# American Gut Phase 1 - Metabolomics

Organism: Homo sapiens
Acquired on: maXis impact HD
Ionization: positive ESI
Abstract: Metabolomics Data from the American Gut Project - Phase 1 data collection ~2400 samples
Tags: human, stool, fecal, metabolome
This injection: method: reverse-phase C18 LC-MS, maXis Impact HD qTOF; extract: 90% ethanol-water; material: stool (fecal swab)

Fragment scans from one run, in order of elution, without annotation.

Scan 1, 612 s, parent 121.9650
strong (>30%): 121.965
medium (5-30%): 121.104 122.072 122.096
weak (<5%): 121.882 121.919

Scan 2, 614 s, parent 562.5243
strong (>30%): 547.519 559.381 559.467 560.388
medium (5-30%): 185.136 198.096 264.267 266.286 310.314 530.469 546.528 559.851 560.315 560.519

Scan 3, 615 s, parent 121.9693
strong (>30%): 121.966
medium (5-30%): 80.939
weak (<5%): 103.954

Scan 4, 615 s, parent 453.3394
strong (>30%): 187.036 453.333
medium (5-30%): 98.987 151.110 199.209 229.074 314.982 394.405 446.774
weak (<5%): 436.348

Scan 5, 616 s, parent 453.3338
strong (>30%): 187.035 453.334
medium (5-30%): 205.045 227.068 233.135 243.137 318.131 411.272 435.350
weak (<5%): 155.005

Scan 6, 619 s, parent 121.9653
strong (>30%): 121.966
weak (<5%): 121.946 122.070 122.094

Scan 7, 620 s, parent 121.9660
strong (>30%): 121.966
weak (<5%): 103.956

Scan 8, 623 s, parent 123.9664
strong (>30%): 123.963
medium (5-30%): 83.062 84.064 107.060
weak (<5%): 122.069

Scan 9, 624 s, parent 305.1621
strong (>30%): 87.044 160.114 168.036 212.237 303.134 303.333
medium (5-30%): 190.016 265.005 303.211

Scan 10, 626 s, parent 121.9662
strong (>30%): 121.966
weak (<5%): 80.939

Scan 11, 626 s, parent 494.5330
strong (>30%): 494.529
medium (5-30%): 98.983 133.084 158.957 246.817 252.980 256.262 270.287 327.027 349.081 358.191 358.937 419.270 453.339

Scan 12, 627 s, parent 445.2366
strong (>30%): 443.298 445.241
medium (5-30%): 240.949 242.922 341.192 353.227 399.245 404.960
weak (<5%): 400.228 409.352 442.397 442.727 443.421
